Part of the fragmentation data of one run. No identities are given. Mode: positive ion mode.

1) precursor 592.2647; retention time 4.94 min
|m/e|Relative (%)|
|:-:|:-:|
|533.255|100|
|460.225|18|
|461.234|14|
|505.223|11|
|592.262|8|
|431.185|7|
|447.217|5|
|492.251|4|
|505.252|4|
|565.279|4|
|459.219|4|
|433.238|4|
|564.236|3|
|488.253|3|
|445.202|3|
|473.232|3|
|487.248|3|
|446.211|3|
|532.241|3|
|519.239|2|

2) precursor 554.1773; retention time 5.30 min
|m/e|Relative (%)|
|:-:|:-:|
|355.071|100|
|223.063|39|
|371.101|35|
|281.051|20|
|266.998|8|
|73.046|8|
|356.072|6|
|207.033|5|
|297.081|5|
|355.162|3|
|429.088|3|
|372.101|3|

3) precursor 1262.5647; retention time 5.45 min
|m/e|Relative (%)|
|:-:|:-:|
|640.285|100|
|639.281|88|
|624.289|37|
|623.286|35|
|640.415|4|
|641.286|3|

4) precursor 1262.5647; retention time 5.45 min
|m/e|Relative (%)|
|:-:|:-:|
|640.285|100|
|639.282|100|
|624.290|54|
|623.287|44|
|622.275|5|
|621.270|4|
|640.414|4|
|639.407|3|
|580.265|3|
|595.292|2|

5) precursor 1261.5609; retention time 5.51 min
|m/e|Relative (%)|
|:-:|:-:|
|639.284|100|
|623.286|35|
|1261.559|15|
|645.266|4|
|639.404|3|
|640.284|3|

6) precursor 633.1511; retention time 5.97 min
|m/e|Relative (%)|
|:-:|:-:|
|633.151|100|
|74.049|8|
|75.045|4|
|73.045|4|
|268.996|4|
|227.060|3|
|283.048|3|
|197.132|3|
|226.080|3|
|356.068|3|
|429.198|2|
|225.066|2|
|284.049|2|
|344.012|2|
|208.030|2|
|270.994|2|
|285.723|1|
|266.999|1|
|285.048|1|
|630.890|1|
|149.044|1|
|291.303|1|
|359.057|1|
|326.980|1|
|503.268|1|
|357.061|1|
|282.054|1|
|224.838|1|
|272.910|1|
|74.078|1|

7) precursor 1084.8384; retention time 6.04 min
|m/e|Relative (%)|
|:-:|:-:|
|585.453|100|
|307.225|25|
|338.341|22|
|567.441|21|
|335.258|19|
|305.211|7|
|309.242|7|
|333.245|5|
|261.222|4|
|215.178|4|
|149.133|4|
|586.455|3|
|351.254|3|
|133.102|3|
|233.190|3|
|231.174|3|
|185.135|3|
|147.117|2|
|511.421|2|
|515.376|2|
|303.308|2|

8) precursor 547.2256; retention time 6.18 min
|m/e|Relative (%)|
|:-:|:-:|
|223.064|100|
|307.159|78|
|371.103|54|
|381.176|43|
|233.139|31|
|355.070|22|
|297.084|18|
|309.084|14|
|455.195|11|
|267.034|7|
|224.063|7|
|323.098|6|
|207.030|6|
|253.019|5|
|439.161|4|
|193.015|4|
|513.191|4|
|365.144|4|
|529.214|4|
|177.074|4|
|223.135|3|
|530.214|3|
|547.218|2|

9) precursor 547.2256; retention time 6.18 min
|m/e|Relative (%)|
|:-:|:-:|
|307.158|100|
|223.064|98|
|355.072|73|
|281.051|38|
|267.000|28|
|253.021|26|
|267.035|23|
|233.139|21|
|309.085|18|
|179.001|17|
|381.175|13|
|193.015|12|
|177.078|11|
|149.044|10|
|207.034|8|
|356.074|7|
|73.046|5|
|371.103|5|
|251.000|5|
|224.066|5|
|327.005|4|
|235.061|4|
|157.140|4|
|374.193|4|
|297.082|4|
|223.120|3|
|397.116|3|
|223.742|3|
|421.305|3|
|307.250|3|
|307.998|3|
|281.966|2|
|356.368|2|
|308.156|2|
|209.011|2|
|223.141|2|

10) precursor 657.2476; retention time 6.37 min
|m/e|Relative (%)|
|:-:|:-:|
|579.216|100|
|607.212|51|
|639.237|34|
|519.196|16|
|563.220|10|
|580.216|8|
|493.177|7|
|520.164|6|
|533.172|5|
|569.229|5|
|534.186|5|
|608.217|5|
|538.213|4|
|506.186|4|
|598.241|4|
|492.206|4|
|537.204|3|
|555.220|3|
|523.193|3|
|543.237|3|
|597.228|3|
|548.203|3|
|561.251|3|
|491.206|3|
|457.240|3|
|477.185|3|
|563.266|3|
|625.611|3|
|505.176|3|
|515.214|2|
|571.234|2|
|469.181|2|
|522.184|2|
|520.228|2|
|640.235|2|

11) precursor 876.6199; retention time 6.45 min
|m/e|Relative (%)|
|:-:|:-:|
|102.091|100|
|60.044|54|
|876.610|11|
|187.226|9|
|101.072|2|
|811.236|2|
|102.140|2|

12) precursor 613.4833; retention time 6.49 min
|m/e|Relative (%)|
|:-:|:-:|
|613.487|100|
|102.091|28|
|377.262|27|
|217.194|22|
|279.230|15|
|485.360|14|
|133.098|12|
|224.126|10|
|192.147|10|
|201.164|7|
|93.880|6|
|597.223|6|
|335.260|5|
|333.245|5|
|475.662|4|
|610.871|3|
|131.859|3|
|217.221|3|
|102.119|3|
|335.956|2|
|217.265|2|
|579.163|1|
|335.304|1|
|333.325|1|
|377.367|1|

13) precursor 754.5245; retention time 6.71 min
|m/e|Relative (%)|
|:-:|:-:|
|102.091|100|
|754.526|49|
|60.044|28|
|61.048|8|
|102.140|3|
|752.672|3|
|101.071|3|
|653.448|2|

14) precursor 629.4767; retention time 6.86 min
|m/e|Relative (%)|
|:-:|:-:|
|133.099|100|
|317.204|82|
|153.127|81|
|60.045|61|
|495.697|45|
|559.090|39|
|97.064|36|
|559.394|28|
|313.273|18|
|276.694|9|
|51.946|6|
|133.157|5|
|153.166|5|
|153.189|5|

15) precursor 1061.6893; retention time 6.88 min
|m/e|Relative (%)|
|:-:|:-:|
|1061.689|100|
|751.472|15|
|783.469|5|
|1053.610|5|
|781.512|3|
|808.851|2|
|67.975|2|
|609.590|2|
|715.408|2|
|1058.631|2|

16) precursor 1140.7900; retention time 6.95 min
|m/e|Relative (%)|
|:-:|:-:|
|1140.786|100|
|102.090|77|
|60.045|13|
|1138.144|6|
|1003.694|5|
|409.146|4|
|725.465|3|
|102.130|3|
|577.317|2|
|310.130|2|
|1130.982|2|

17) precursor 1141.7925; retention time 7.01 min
|m/e|Relative (%)|
|:-:|:-:|
|60.044|100|
|102.091|15|
|61.047|13|
|101.070|4|
|103.097|4|
|302.083|3|
|60.081|2|

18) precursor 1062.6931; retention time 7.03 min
|m/e|Relative (%)|
|:-:|:-:|
|1062.689|100|
|308.236|13|
|784.466|9|
|1056.144|3|
|587.316|3|
|725.196|3|
|486.216|2|
|934.902|2|
|783.462|2|
|535.965|2|
|308.319|1|
|939.114|1|
|308.301|1|
|783.535|1|

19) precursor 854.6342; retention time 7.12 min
|m/e|Relative (%)|
|:-:|:-:|
|102.091|100|
|60.044|74|
|854.640|19|
|130.084|15|
|357.069|10|
|56.914|4|
|102.140|3|
|271.027|3|
|376.139|3|
|60.081|2|

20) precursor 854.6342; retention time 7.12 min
|m/e|Relative (%)|
|:-:|:-:|
|60.044|100|
|133.104|17|
|102.092|14|
|216.097|9|
|60.073|4|
|60.084|3|
|761.334|2|

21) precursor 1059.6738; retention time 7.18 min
|m/e|Relative (%)|
|:-:|:-:|
|1059.675|100|
|171.077|25|
|1056.551|11|
|1027.505|11|
|704.081|7|
|749.302|4|
|552.554|4|
|1052.661|2|
|171.128|2|
|1053.877|1|

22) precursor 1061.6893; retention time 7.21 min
|m/e|Relative (%)|
|:-:|:-:|
|1061.687|100|
|1015.652|69|
|935.584|45|
|769.447|25|
|975.618|23|
|945.563|19|
|879.554|18|
|865.535|17|
|742.422|16|
|865.504|16|
|781.446|16|
|923.538|15|
|963.616|14|
|617.355|14|
|973.639|14|
|647.325|13|
|786.479|12|
|992.629|11|
|970.171|11|
|893.535|10|
|880.557|9|
|715.396|9|
|661.351|9|
|990.632|9|
|1013.136|9|
|697.431|9|
|391.172|9|
|751.941|8|
|933.595|8|
|923.582|8|
|838.506|7|
|933.645|7|
|974.644|7|
|473.255|7|
|834.542|7|
|651.374|6|

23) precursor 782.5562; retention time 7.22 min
|m/e|Relative (%)|
|:-:|:-:|
|102.091|100|
|782.558|75|
|60.044|13|
|101.068|8|
|508.854|7|
|102.142|4|
|650.993|4|

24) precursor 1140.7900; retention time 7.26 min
|m/e|Relative (%)|
|:-:|:-:|
|102.092|100|
|1140.796|95|
|60.043|45|
|445.532|11|
|583.445|10|
|394.098|8|
|102.888|5|
|513.071|5|
|1137.048|4|
|102.137|3|
|1133.757|3|
|327.837|3|

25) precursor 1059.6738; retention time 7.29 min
|m/e|Relative (%)|
|:-:|:-:|
|1059.679|100|
|229.196|18|
|299.071|7|
|599.428|7|
|308.253|3|
|802.153|3|
|1053.497|2|
|377.918|2|
|612.214|2|
|531.462|1|
|732.025|1|
|299.118|1|
|599.515|1|

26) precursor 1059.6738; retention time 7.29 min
|m/e|Relative (%)|
|:-:|:-:|
|1059.674|100|
|1041.662|58|
|782.446|22|
|432.345|21|
|1042.638|14|
|518.360|11|
|961.583|10|
|475.652|9|
|791.469|6|
|781.454|6|
|1047.203|4|
|685.417|4|
|189.007|3|
|283.164|3|
|1041.814|2|
|990.611|2|
|1013.612|1|

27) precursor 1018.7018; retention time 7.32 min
|m/e|Relative (%)|
|:-:|:-:|
|1018.702|100|
|102.091|69|
|60.043|30|
|101.073|23|
|103.093|12|
|739.347|11|
|463.963|5|
|373.107|5|
|526.369|5|
|634.341|2|
|815.906|2|
|939.421|2|
|809.626|2|
|739.401|2|

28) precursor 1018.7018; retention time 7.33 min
|m/e|Relative (%)|
|:-:|:-:|
|60.044|100|
|101.069|34|
|186.220|34|
|59.918|25|
|982.690|23|
|102.090|16|
|672.975|9|
|740.432|8|
|866.947|7|
|100.859|7|
|474.410|7|
|101.992|6|
|927.123|4|
|59.935|4|
|60.079|4|
|59.945|2|
|974.031|2|

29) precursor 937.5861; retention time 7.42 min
|m/e|Relative (%)|
|:-:|:-:|
|937.582|100|
|306.774|14|
|437.884|4|
|114.149|4|
|935.392|1|

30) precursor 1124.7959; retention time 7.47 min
|m/e|Relative (%)|
|:-:|:-:|
|60.044|100|
|102.091|60|
|103.092|14|
|101.068|14|
|555.761|5|
|843.423|4|
|60.082|4|
|583.438|2|
|217.168|2|

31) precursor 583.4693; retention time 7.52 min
|m/e|Relative (%)|
|:-:|:-:|
|305.173|100|
|583.469|87|
|287.161|10|
|306.167|10|
|510.392|8|
|219.101|7|
|497.391|4|
|287.802|3|
|565.429|3|
|197.186|2|
|305.692|2|

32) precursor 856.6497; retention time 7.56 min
|m/e|Relative (%)|
|:-:|:-:|
|60.044|100|
|102.091|46|
|103.095|6|
|263.238|3|
|853.782|3|
|838.738|3|
|102.130|3|
|168.922|3|
|218.158|2|

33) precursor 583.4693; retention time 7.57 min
|m/e|Relative (%)|
|:-:|:-:|
|305.174|100|
|287.164|67|
|130.157|37|
|539.195|32|
|525.838|21|
|61.993|8|
|303.340|8|
|532.340|5|

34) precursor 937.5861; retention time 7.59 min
|m/e|Relative (%)|
|:-:|:-:|
|937.583|100|
|931.453|4|
|647.946|3|
|931.421|2|

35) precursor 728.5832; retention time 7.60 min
|m/e|Relative (%)|
|:-:|:-:|
|102.091|100|
|728.583|12|
|599.501|11|
|60.043|11|
|427.765|3|
|518.960|3|
|337.951|3|
|88.076|3|
|445.299|2|
|596.447|2|

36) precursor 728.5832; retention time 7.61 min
|m/e|Relative (%)|
|:-:|:-:|
|60.044|100|
|102.091|98|
|268.990|14|
|599.499|8|
|609.490|5|
|60.078|4|
|574.494|3|
|60.888|2|

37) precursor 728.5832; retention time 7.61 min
|m/e|Relative (%)|
|:-:|:-:|
|60.044|100|
|102.089|14|
|616.432|13|
|60.084|3|
|102.104|3|
|101.070|3|
|539.283|3|
|172.796|3|
|616.483|2|

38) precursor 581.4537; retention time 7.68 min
|m/e|Relative (%)|
|:-:|:-:|
|303.155|100|
|67.053|58|
|67.092|4|

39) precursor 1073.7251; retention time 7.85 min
|m/e|Relative (%)|
|:-:|:-:|
|1073.729|100|
|648.748|3|
|599.557|2|
|961.371|2|
|620.140|2|
|527.711|1|
|1071.776|1|
|938.699|1|
|908.021|1|
|602.126|1|
|733.870|1|

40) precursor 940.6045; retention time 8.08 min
|m/e|Relative (%)|
|:-:|:-:|
|940.604|100|
|60.043|1|
|643.267|1|
|936.035|1|
|936.764|1|
|421.786|1|
|934.503|1|

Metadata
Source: Thapsia garganica
Preparation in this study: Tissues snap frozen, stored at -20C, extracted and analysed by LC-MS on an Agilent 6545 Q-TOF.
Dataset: Thapsia Chemical Defense
Accession: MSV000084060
